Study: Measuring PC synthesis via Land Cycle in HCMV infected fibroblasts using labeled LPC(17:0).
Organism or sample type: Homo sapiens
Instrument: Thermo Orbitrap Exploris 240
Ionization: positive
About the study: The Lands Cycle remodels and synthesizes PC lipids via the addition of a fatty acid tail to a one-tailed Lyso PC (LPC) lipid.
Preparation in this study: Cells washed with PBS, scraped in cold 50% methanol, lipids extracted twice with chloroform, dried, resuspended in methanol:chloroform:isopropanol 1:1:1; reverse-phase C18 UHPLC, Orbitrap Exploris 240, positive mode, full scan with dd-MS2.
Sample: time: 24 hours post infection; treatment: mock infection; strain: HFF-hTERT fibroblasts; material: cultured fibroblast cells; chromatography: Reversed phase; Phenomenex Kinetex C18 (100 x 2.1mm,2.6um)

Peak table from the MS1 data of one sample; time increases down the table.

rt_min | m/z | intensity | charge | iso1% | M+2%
26.65 | 732.5509 | 6.4e4 | - | - | -
26.66 | 466.2587 | 1.6e5 | - | - | -
26.66 | 483.2717 | 1.4e5 | - | - | -
26.66 | 471.2141 | 9.8e4 | 1 | 43 | -
26.66 | 371.1627 | 8.2e4 | - | - | -
26.66 | 600.4682 | 5.9e4 | - | - | -
26.67 | 484.3844 | 1.0e5 | - | - | -
26.67 | 574.3163 | 5.7e4 | - | - | -
26.68 | 586.4523 | 1.1e5 | - | - | -
26.68 | 531.2717 | 7.3e4 | 1 | 32 | -
26.68 | 414.2635 | 6.3e4 | 1 | 34 | -
26.68 | 550.3527 | 5.6e4 | - | - | -
26.69 | 528.4105 | 1.3e5 | 1 | 29 | -
26.69 | 526.3163 | 1.3e5 | 1 | 43 | -
26.69 | 572.4367 | 1.2e5 | 1 | 33 | -
26.69 | 440.3582 | 8.2e4 | - | - | -
26.69 | 642.3425 | 7.1e4 | 1 | 45 | -
26.69 | 702.3999 | 6.4e4 | - | - | -
26.70 | 498.3999 | 9.7e4 | - | - | -
26.71 | 644.4942 | 7.3e4 | 1 | 37 | -
26.71 | 996.6046 | 5.7e4 | - | - | -
26.72 | 630.4787 | 1.1e5 | - | - | -
26.74 | 425.2144 | 6.8e4 | 1 | 31 | -
26.75 | 542.4262 | 1.3e5 | 1 | 29 | -
26.75 | 454.3738 | 8.6e4 | - | - | -
26.75 | 396.3320 | 6.2e4 | - | - | -
26.78 | 658.5100 | 8.4e4 | - | - | -
26.78 | 908.5518 | 6.2e4 | 1 | 76 | -
26.79 | 475.2972 | 1.3e5 | 1 | 39 | -
26.79 | 671.5319 | 6.9e4 | - | - | -
26.79 | 864.5258 | 6.0e4 | - | - | -
26.80 | 403.2328 | 1.1e5 | 1 | 31 | -
26.80 | 492.3235 | 8.3e4 | 1 | 31 | -
26.80 | 556.4418 | 7.9e4 | - | - | -
26.80 | 504.3530 | 7.3e4 | 1 | 42 | -
26.81 | 358.3680 | 1.4e5 | - | - | -
26.81 | 614.4837 | 1.0e5 | 1 | 34 | -
26.81 | 702.5364 | 5.7e4 | 1 | 49 | -
26.82 | 497.2790 | 8.6e4 | 1 | 43 | -
26.83 | 512.4156 | 7.3e4 | - | - | -
26.83 | 410.3477 | 6.1e4 | 1 | 26 | -
26.83 | 468.3894 | 5.8e4 | - | - | -
26.84 | 570.4574 | 1.5e5 | 1 | 35 | -
26.85 | 500.3944 | 2.6e5 | 1 | 31 | -
26.88 | 526.4312 | 2.2e5 | 1 | 28 | -
26.88 | 672.5256 | 7.0e4 | - | - | -
26.90 | 251.0468 | 8.0e4 | - | - | -
26.91 | 584.4731 | 1.3e5 | 1 | 31 | -
26.91 | 438.3789 | 1.2e5 | 1 | 32 | -
26.91 | 540.4469 | 1.1e5 | 1 | 53 | -
26.91 | 496.4207 | 1.0e5 | - | - | -
26.91 | 628.4995 | 9.4e4 | 1 | 39 | -
26.91 | 502.3527 | 9.0e4 | - | - | -
26.91 | 642.5663 | 7.0e4 | - | - | -
26.91 | 670.5979 | 5.7e4 | - | - | -
26.92 | 376.2119 | 3.5e5 | - | - | -
26.92 | 482.4051 | 1.6e5 | 1 | 39 | -
26.93 | 452.3946 | 8.8e4 | 1 | 25 | -
26.96 | 622.5154 | 1.0e5 | 1 | 45 | -
27.00 | 258.2702 | 1.1e5 | - | - | -
27.00 | 399.3664 | 1.1e5 | - | - | -
27.00 | 409.1622 | 5.8e4 | - | - | -
27.02 | 313.2737 | 9.4e4 | - | - | -
27.03 | 278.2454 | 2.8e5 | - | - | -
27.03 | 420.3448 | 8.4e4 | - | - | -
27.03 | 628.1947 | 6.8e4 | 1 | 53 | -
27.03 | 593.4419 | 6.0e4 | 2 | 82 | -
27.05 | 353.2662 | 1.8e5 | 1 | 28 | -
27.05 | 568.3632 | 8.2e4 | 1 | 42 | -
27.06 | 279.2487 | 6.4e4 | - | - | -
27.07 | 906.2599 | 6.2e4 | - | - | -
27.09 | 380.3524 | 8.1e4 | 1 | 26 | -
27.10 | 398.3630 | 3.5e5 | - | - | -
27.11 | 282.2791 | 7.7e4 | 1 | 30 | -
27.17 | 702.2135 | 7.4e4 | - | - | -
27.17 | 703.2142 | 5.7e4 | - | - | -
27.19 | 400.1813 | 1.1e5 | 1 | 15 | -
27.23 | 483.3468 | 1.2e5 | - | - | -
27.24 | 306.2768 | 2.4e5 | 1 | 24 | -
27.24 | 382.3011 | 7.1e4 | - | - | -
27.26 | 359.3157 | 1.3e5 | - | - | -
27.27 | 341.3050 | 1.5e5 | 1 | 30 | -
27.27 | 397.3314 | 9.1e4 | - | - | -
27.27 | 562.4101 | 5.9e4 | - | - | -
27.28 | 381.2976 | 3.1e5 | - | - | -
27.29 | 520.3631 | 8.7e4 | - | - | -
27.29 | 310.3104 | 6.1e4 | - | - | -
27.30 | 377.2153 | 8.6e4 | - | - | -
27.36 | 776.2327 | 7.8e4 | - | - | -
27.37 | 777.2332 | 6.9e4 | 1 | 48 | -
27.40 | 336.3262 | 6.7e4 | - | - | -
27.42 | 558.4728 | 1.1e5 | - | - | -
27.45 | 490.3888 | 7.5e4 | - | - | -
27.46 | 437.2728 | 8.1e4 | - | - | -
27.47 | 399.1779 | 4.6e5 | - | - | -
27.49 | 441.2248 | 2.6e5 | - | - | -
27.49 | 381.1674 | 1.7e5 | - | - | -
27.50 | 425.3626 | 6.4e4 | - | - | -
27.51 | 450.3578 | 6.6e5 | 1 | 23 | 4
27.51 | 279.1590 | 5.1e5 | 1 | 17 | -
27.51 | 394.2225 | 3.4e5 | - | - | -
27.51 | 371.3156 | 3.4e5 | - | - | -
27.51 | 464.3733 | 2.9e5 | 1 | 38 | -
27.51 | 435.3217 | 1.9e5 | 1 | 20 | -
27.51 | 472.4360 | 1.1e5 | 1 | 33 | -
27.51 | 261.1485 | 9.0e4 | - | - | -
27.51 | 798.5879 | 6.6e4 | 1 | 54 | -
27.52 | 803.5432 | 2.0e5 | 1 | 48 | 23
27.52 | 404.2068 | 1.3e5 | - | - | -
27.52 | 427.1726 | 9.0e4 | - | - | -
27.53 | 429.2402 | 1.2e5 | - | - | -
27.53 | 835.2395 | 6.5e4 | 1 | 44 | -
27.54 | 442.2282 | 8.3e4 | - | - | -
27.54 | 372.3190 | 8.1e4 | - | - | -
27.56 | 312.3261 | 1.5e5 | 1 | 23 | -
27.57 | 614.5355 | 9.8e4 | - | - | -
27.57 | 395.2260 | 8.8e4 | - | - | -
27.57 | 422.2174 | 6.6e4 | - | - | -
27.58 | 530.4415 | 9.1e4 | - | - | -
27.60 | 360.3238 | 3.1e5 | 1 | 23 | -
27.60 | 439.4622 | 2.1e5 | 1 | 35 | -
27.60 | 321.3152 | 1.1e5 | - | - | -
27.60 | 490.3162 | 7.2e4 | 1 | 32 | -
27.64 | 489.3130 | 2.1e5 | - | - | -
27.64 | 590.4332 | 6.9e4 | - | - | -
27.68 | 520.4361 | 3.4e5 | 1 | 37 | -
27.68 | 506.4204 | 8.6e4 | 1 | 29 | -
27.71 | 366.3731 | 2.3e5 | - | - | -
27.72 | 441.2976 | 2.8e5 | - | - | -
27.72 | 420.3191 | 1.4e5 | - | - | -
27.74 | 367.3765 | 5.9e4 | - | - | -
27.76 | 419.3157 | 5.3e5 | - | - | -
27.78 | 442.3014 | 7.5e4 | - | - | -
27.81 | 507.3657 | 1.7e5 | 1 | 32 | 6
27.81 | 341.2687 | 8.8e4 | - | - | -
27.82 | 502.4104 | 3.6e5 | 1 | 29 | -
27.82 | 586.5043 | 2.1e5 | 1 | 38 | 8
27.82 | 369.3000 | 1.4e5 | 1 | 25 | -
29.93 | 513.8427 | 5.5e5 | - | - | -
